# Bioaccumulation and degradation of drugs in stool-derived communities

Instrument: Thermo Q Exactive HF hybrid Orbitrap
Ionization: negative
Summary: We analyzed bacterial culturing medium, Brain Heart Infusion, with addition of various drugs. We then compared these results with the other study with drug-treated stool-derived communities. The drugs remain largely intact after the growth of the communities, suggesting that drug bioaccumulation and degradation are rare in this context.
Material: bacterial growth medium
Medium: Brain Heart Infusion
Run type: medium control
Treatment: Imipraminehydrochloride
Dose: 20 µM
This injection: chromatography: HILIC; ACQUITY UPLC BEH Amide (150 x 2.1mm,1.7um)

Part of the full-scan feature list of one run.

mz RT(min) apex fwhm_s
144.029 2.58 1.1e6 2
216.051 2.58 1.1e6 2
217.030 2.58 1.1e6 2
332.183 2.58 9.0e5 3
173.056 2.58 7.6e5 2
329.109 2.58 7.4e5 1
602.284 2.58 7.4e5 3
371.266 2.58 7.1e5 2
132.029 2.58 7.0e5 2
201.051 2.58 6.7e5 2
173.007 2.58 6.6e5 2
127.629 2.58 5.3e5 2
202.108 2.58 5.2e5 2
262.093 2.58 4.8e5 2
176.056 2.58 4.5e5 3
305.018 2.58 4.3e5 3
242.078 2.58 3.8e5 3
369.214 2.58 3.8e5 2
421.183 2.58 3.6e5 1
430.085 2.58 3.5e5 2
379.172 2.58 3.5e5 4
416.131 2.58 3.3e5 2
126.019 2.58 3.2e5 2
443.179 2.58 2.9e5 5
357.214 2.58 2.5e5 2
413.204 2.58 2.3e5 4
125.024 2.58 1.7e5 4
328.115 2.59 1.5e6 2
177.040 2.59 1.3e6 7
293.115 2.59 1.1e6 2
115.003 2.59 9.7e5 2
279.099 2.59 9.3e5 2
131.034 2.59 8.7e5 4
280.989 2.59 6.2e5 2
204.051 2.59 4.4e5 2
117.928 2.59 2.6e5 4
61.987 2.59 2.6e5 3
415.220 2.59 2.5e5 4
222.077 2.59 2.5e5 2
393.188 2.59 2.4e5 4
207.051 2.59 2.3e5 8
84.008 2.59 1.5e5 3
85.028 2.59 1.5e6 2
186.041 2.59 1.3e6 2
129.019 2.59 1.2e6 2
344.183 2.59 1.2e6 2
583.310 2.59 1.1e6 2
301.152 2.59 1.0e6 3
354.131 2.59 9.1e5 2
128.006 2.59 8.0e5 3
470.189 2.59 6.5e5 2
191.763 2.59 5.7e5 2
439.220 2.59 4.8e5 2
264.110 2.59 4.3e5 3
325.065 2.59 3.6e5 2
94.994 2.59 2.0e5 4
352.151 2.59 1.9e5 3
245.133 2.59 1.8e5 2
666.348 2.60 1.4e6 2
205.065 2.60 1.1e6 2
190.280 2.60 5.6e5 3
259.007 2.60 4.7e5 2
275.089 2.60 4.6e5 2
132.066 2.60 4.6e5 2
343.199 2.60 3.9e5 2
142.050 2.60 2.5e5 4
165.074 2.60 1.9e5 16
159.029 2.60 1.8e5 3
640.332 2.61 1.2e6 2
353.157 2.61 6.7e5 3
228.062 2.61 5.5e5 2
774.333 2.61 5.5e5 2
704.310 2.61 5.4e5 3
292.131 2.61 5.3e5 2
435.200 2.61 4.4e5 2
335.146 2.61 2.8e5 2
445.231 2.61 2.4e5 3
327.118 2.61 2.4e5 3
447.192 2.61 1.3e6 3
188.092 2.61 1.3e6 3
576.235 2.61 9.0e5 2
302.172 2.61 6.8e5 3
286.104 2.61 5.7e5 3
104.034 2.61 4.8e5 2
241.081 2.61 3.5e5 2
129.102 2.61 3.4e5 2
159.040 2.61 3.3e5 2
146.938 2.61 1.6e5 3
241.119 2.61 1.3e5 3
351.105 2.62 7.0e5 2
261.073 2.62 4.9e5 2
459.138 2.62 4.7e5 1
407.167 2.62 2.8e5 2
283.055 2.62 2.7e5 2
469.206 2.62 1.8e5 2
311.050 2.62 1.7e5 2
129.936 2.62 1.4e5 3
431.142 2.63 1.0e6 2
475.205 2.63 7.5e5 2
329.060 2.63 4.4e5 2
